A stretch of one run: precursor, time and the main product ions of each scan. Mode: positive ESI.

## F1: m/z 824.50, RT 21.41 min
mid-size peaks [5–25 %] at m/z 808.5859	821.5225.
big peaks [> 25 %] at m/z 184.0741	804.5466	805.5418	806.5738	807.5705	818.5180	819.5131	820.5304.

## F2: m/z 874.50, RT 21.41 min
big peaks [> 25 %] at m/z 599.5114	603.5359	604.5383	627.5317	854.5464	855.5459	856.5599	857.5624	865.5294	871.5626.

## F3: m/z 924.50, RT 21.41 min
big peaks [> 25 %] at m/z 627.5376	628.5451	901.5139	902.5155	904.5145	907.5567	909.5557	911.4730	913.5169	919.4992.

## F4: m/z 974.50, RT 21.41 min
big peaks [> 25 %] at m/z 521.2467	547.2908	954.6325	955.5358	957.6176	959.5949	963.4859	965.5044	967.5450	972.5646.

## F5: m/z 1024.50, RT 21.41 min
big peaks [> 25 %] at m/z 543.2938	547.3213	551.3071	567.2816	569.2988	1001.4944	1003.5369	1011.6431	1018.6707	1019.6247.

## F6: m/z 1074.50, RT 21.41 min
big peaks [> 25 %] at m/z 567.2805	575.3766	613.3230	1051.6494	1057.6459	1063.6377	1067.6671	1068.6394	1069.7166	1071.5972.

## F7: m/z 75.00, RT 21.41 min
small peaks [≤ 5 %] at m/z 55.0542	70.0673	72.0821.
mid-size peaks [5–25 %] at m/z 53.0020	53.0378	60.0466	61.0279	65.0388	69.0448.
big peaks [> 25 %] at m/z 59.0496.

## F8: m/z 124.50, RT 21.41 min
mid-size peaks [5–25 %] at m/z 77.0388	93.0613.
big peaks [> 25 %] at m/z 59.0482	65.0376	72.0812	73.0636	91.0528	118.0850	121.0256	122.0924.

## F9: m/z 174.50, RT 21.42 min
mid-size peaks [5–25 %] at m/z 57.0699	73.0645	81.0698	102.0930	115.0519	158.0992	163.0398	170.0957.
big peaks [> 25 %] at m/z 149.0233	158.1538.

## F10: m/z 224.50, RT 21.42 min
mid-size peaks [5–25 %] at m/z 93.0686	119.0839	159.0650	161.1308	207.1658	219.1732.
big peaks [> 25 %] at m/z 149.0225	163.1453	205.1564	220.1801.

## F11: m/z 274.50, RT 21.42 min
small peaks [≤ 5 %] at m/z 57.0700	67.0546	81.0703	95.0860	256.2987	270.2798.
mid-size peaks [5–25 %] at m/z 150.0283	205.0868	256.2655.
big peaks [> 25 %] at m/z 149.0239.

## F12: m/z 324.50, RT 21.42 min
mid-size peaks [5–25 %] at m/z 95.0863	107.0775	239.2382	281.2436	315.1661	321.3094.
big peaks [> 25 %] at m/z 151.0969	304.2967	313.2751	314.2756.

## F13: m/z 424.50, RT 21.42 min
big peaks [> 25 %] at m/z 239.1504	385.3127	387.3234	401.3194	403.3256	405.3398	415.2981	417.3178	419.3304	421.3403.

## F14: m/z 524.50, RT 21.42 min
big peaks [> 25 %] at m/z 475.3867	499.3823	501.3969	503.3240	505.3321	507.3536	513.3589	515.3729	517.3920	519.4066.

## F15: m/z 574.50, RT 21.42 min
big peaks [> 25 %] at m/z 279.2315	550.6305	551.3694	551.6329	555.3459	557.3641	558.3677	559.3860	560.3914	561.4839.

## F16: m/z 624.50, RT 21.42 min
big peaks [> 25 %] at m/z 603.4130	605.4327	611.3215	613.3270	614.4864	615.4459	617.4520	618.4435	619.4796	621.4144.

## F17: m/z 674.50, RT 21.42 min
big peaks [> 25 %] at m/z 184.0714	651.4519	655.4155	657.4194	658.4969	659.3966	661.4099	663.4324	664.4218	665.4352.

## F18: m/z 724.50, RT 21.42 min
mid-size peaks [5–25 %] at m/z 309.2812	702.5403	705.5756	706.5192	707.5071	708.4794	716.4806.
big peaks [> 25 %] at m/z 184.0749	703.5746	704.5675.

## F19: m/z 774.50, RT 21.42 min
mid-size peaks [5–25 %] at m/z 157.1239	184.0742	755.5462	756.5554	757.5532	758.5685	767.5532	768.5530	770.5127.
big peaks [> 25 %] at m/z 772.5839.

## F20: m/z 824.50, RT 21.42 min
mid-size peaks [5–25 %] at m/z 805.5425	808.5627	814.5551.
big peaks [> 25 %] at m/z 184.0722	804.5394	806.5698	807.5693	818.5055	819.5105	820.5074.

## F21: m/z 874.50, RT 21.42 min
big peaks [> 25 %] at m/z 575.4980	603.5324	604.5369	627.5278	852.5449	854.5565	855.5455	856.5247	857.5327	870.5555.

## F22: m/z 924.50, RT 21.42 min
big peaks [> 25 %] at m/z 625.5291	627.5340	628.5365	901.5295	902.5348	903.5223	904.4997	907.5036	913.4928	914.0070.

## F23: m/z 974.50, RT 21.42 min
big peaks [> 25 %] at m/z 525.2820	529.3263	531.3566	954.6320	956.6218	959.6682	963.5086	965.5105	971.6138	972.6350.

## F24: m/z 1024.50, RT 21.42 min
big peaks [> 25 %] at m/z 529.3311	543.2941	545.3135	567.2908	1003.5881	1008.5560	1009.5607	1009.6533	1012.6895	1020.6291.

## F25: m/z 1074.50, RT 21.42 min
mid-size peaks [5–25 %] at m/z 1062.6157.
big peaks [> 25 %] at m/z 578.4153	585.2871	1058.6837	1059.6721	1063.5978	1064.6504	1067.6537	1068.5795	1071.6072.

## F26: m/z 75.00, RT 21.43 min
small peaks [≤ 5 %] at m/z 54.0097	56.0512	70.0664.
mid-size peaks [5–25 %] at m/z 53.0017	53.0383	60.0485	61.0273	69.0454	73.0659.
big peaks [> 25 %] at m/z 59.0487.

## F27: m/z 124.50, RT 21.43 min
mid-size peaks [5–25 %] at m/z 59.0704	93.0587.
big peaks [> 25 %] at m/z 59.0481	65.0370	73.0626	77.0376	79.0525	118.0825	121.0280	122.0960.

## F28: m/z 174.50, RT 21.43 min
mid-size peaks [5–25 %] at m/z 93.0637	102.0897	135.0445	135.1045	159.1582	161.0964	163.1257	170.0958.
big peaks [> 25 %] at m/z 149.0229	158.1538.

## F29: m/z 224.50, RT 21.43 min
mid-size peaks [5–25 %] at m/z 81.0695	91.0539	107.0861	135.0802	219.1743.
big peaks [> 25 %] at m/z 93.0702	149.0231	205.1584	206.1591	220.1808.

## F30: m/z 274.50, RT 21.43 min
small peaks [≤ 5 %] at m/z 67.0544	95.0859	121.0274	256.2642	256.3017	270.2845.
mid-size peaks [5–25 %] at m/z 81.0699	150.0277	205.0880.
big peaks [> 25 %] at m/z 149.0244.

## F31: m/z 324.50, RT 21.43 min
mid-size peaks [5–25 %] at m/z 123.1172	151.0975	239.2372	279.2329	281.2466	304.3008	312.2438	314.2771	315.1699.
big peaks [> 25 %] at m/z 313.2734.

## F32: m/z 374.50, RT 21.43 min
mid-size peaks [5–25 %] at m/z 133.0900	181.0524	321.3137	339.3453	359.2945	363.3146	371.2600.
big peaks [> 25 %] at m/z 149.0240	195.1240	338.3452.

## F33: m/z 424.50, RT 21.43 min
big peaks [> 25 %] at m/z 181.0498	239.1493	311.1866	385.3113	387.3242	401.3207	403.3215	405.3391	415.3018	421.3396.

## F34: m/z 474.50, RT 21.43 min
big peaks [> 25 %] at m/z 417.3579	431.3542	433.3652	447.3509	449.3631	459.3061	461.3258	463.3468	465.3644	467.3763.

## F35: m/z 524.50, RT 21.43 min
big peaks [> 25 %] at m/z 475.3807	499.3784	501.3922	503.3162	505.3271	507.3474	513.3560	515.3702	517.3846	519.4025.

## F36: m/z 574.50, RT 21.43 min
big peaks [> 25 %] at m/z 279.2313	519.4027	550.6286	551.3682	551.6329	555.3458	557.3655	558.3710	559.3871	560.3912.

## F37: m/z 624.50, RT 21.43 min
big peaks [> 25 %] at m/z 603.4091	605.4265	607.4425	613.3260	614.4765	615.4424	617.4526	619.4753	620.4747	621.4457.

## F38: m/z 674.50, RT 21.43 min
big peaks [> 25 %] at m/z 184.0757	651.4500	653.4346	657.4316	658.5117	659.4097	661.4152	663.4404	664.4343	665.4328.

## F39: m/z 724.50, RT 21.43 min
mid-size peaks [5–25 %] at m/z 309.2818	701.4194	702.5372	705.5483	708.4953	716.4772.
big peaks [> 25 %] at m/z 184.0742	703.5735	704.5803	707.5026.

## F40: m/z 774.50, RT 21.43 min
mid-size peaks [5–25 %] at m/z 157.1232	755.5461	757.5545	758.5652	767.5460	768.5488	769.5427.
big peaks [> 25 %] at m/z 184.0752	756.5582	772.5811.

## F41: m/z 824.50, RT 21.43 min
mid-size peaks [5–25 %] at m/z 802.5231	808.5715	816.5366.
big peaks [> 25 %] at m/z 184.0724	804.5439	806.5667	807.5744	818.5075	819.5107	820.5214.

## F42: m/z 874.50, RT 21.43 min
big peaks [> 25 %] at m/z 575.4962	577.5126	599.5065	603.5333	627.5391	854.5137	855.5288	856.5479	859.5471	869.5123.

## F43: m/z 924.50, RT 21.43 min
big peaks [> 25 %] at m/z 627.5340	628.5341	901.5253	902.5882	903.5209	905.5164	906.4812	909.5534	913.6243	919.4874.

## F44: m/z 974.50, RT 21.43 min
big peaks [> 25 %] at m/z 543.2836	551.3145	954.6293	961.6161	963.4871	964.4959	965.4873	969.1435	969.6306	970.6213.

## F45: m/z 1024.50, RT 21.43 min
big peaks [> 25 %] at m/z 543.2785	567.2812	1001.6393	1007.6382	1008.6259	1015.6644	1019.4851	1019.5822	1020.5963	1021.6168.

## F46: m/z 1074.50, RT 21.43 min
big peaks [> 25 %] at m/z 567.2856	597.3385	1051.6361	1053.6292	1054.5878	1055.6948	1063.6147	1064.6361	1067.6404	1069.6606.

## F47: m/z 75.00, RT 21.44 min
small peaks [≤ 5 %] at m/z 58.0632	65.0368	70.0653.
mid-size peaks [5–25 %] at m/z 53.0027	53.0380	58.8694	60.0498	61.0283	69.0434.
big peaks [> 25 %] at m/z 59.0489.

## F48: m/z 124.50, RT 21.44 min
mid-size peaks [5–25 %] at m/z 58.0660	77.0393	91.0546	121.0296.
big peaks [> 25 %] at m/z 59.0483	65.0380	73.0640	79.0534	118.0855	122.0958.

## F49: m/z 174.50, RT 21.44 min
mid-size peaks [5–25 %] at m/z 73.0637	93.0639	102.0899	118.0885	133.1013	135.1127	151.1080	170.0973.
big peaks [> 25 %] at m/z 149.0239	158.1545.

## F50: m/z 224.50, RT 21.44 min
mid-size peaks [5–25 %] at m/z 79.0542	91.0548	121.1013	135.0781	159.0639	163.1481	220.1840.
big peaks [> 25 %] at m/z 93.0704	149.0228	205.1577.

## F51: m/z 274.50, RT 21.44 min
small peaks [≤ 5 %] at m/z 57.0696	67.0551	95.0845	121.0280	256.2961.
mid-size peaks [5–25 %] at m/z 150.0253	205.0854	256.2628	270.2761.
big peaks [> 25 %] at m/z 149.0227.

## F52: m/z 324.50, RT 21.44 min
mid-size peaks [5–25 %] at m/z 57.0689	89.0581	133.0963	147.0797	151.0961	239.2320	304.2937	311.2945	314.2740.
big peaks [> 25 %] at m/z 313.2712.

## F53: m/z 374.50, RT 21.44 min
mid-size peaks [5–25 %] at m/z 311.1810	321.3102	339.3407	355.0829	355.2679	359.2972.
big peaks [> 25 %] at m/z 149.0219	181.0480	195.1215	338.3388.

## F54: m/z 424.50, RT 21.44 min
big peaks [> 25 %] at m/z 181.0492	239.1477	311.1840	385.3097	387.3201	403.3214	405.3301	415.3122	417.3244	421.3378.

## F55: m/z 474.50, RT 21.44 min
big peaks [> 25 %] at m/z 413.3401	431.3513	447.3453	449.3598	457.3614	459.2996	461.3158	463.3398	465.3585	467.3714.

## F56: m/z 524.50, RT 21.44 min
big peaks [> 25 %] at m/z 475.3774	499.3769	501.3907	503.3142	505.3264	507.3469	513.3539	515.3699	517.3824	519.4002.

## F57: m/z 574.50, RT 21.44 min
big peaks [> 25 %] at m/z 279.2303	519.4032	550.6240	551.3677	551.6260	555.3444	557.3630	558.3668	559.3853	560.3895.

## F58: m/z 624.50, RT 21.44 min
big peaks [> 25 %] at m/z 605.4337	607.4382	610.1890	613.3247	614.4813	615.4496	617.4599	618.4609	619.4777	621.4234.

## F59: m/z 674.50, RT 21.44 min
big peaks [> 25 %] at m/z 184.0731	651.4488	657.4252	658.5040	659.3951	661.4059	663.4378	664.4505	665.4239	671.4141.

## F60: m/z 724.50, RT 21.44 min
mid-size peaks [5–25 %] at m/z 309.2784	701.4149	702.5442	705.4459	708.4872	717.4600.
big peaks [> 25 %] at m/z 184.0725	703.5684	704.5717	707.5005.

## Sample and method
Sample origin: Homo sapiens
MS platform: TripleTOF 5600+
Run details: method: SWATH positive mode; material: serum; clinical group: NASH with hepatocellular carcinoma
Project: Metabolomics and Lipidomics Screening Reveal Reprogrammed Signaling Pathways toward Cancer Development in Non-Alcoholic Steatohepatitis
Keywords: NASH, HCC, Cancer, Metabolomics
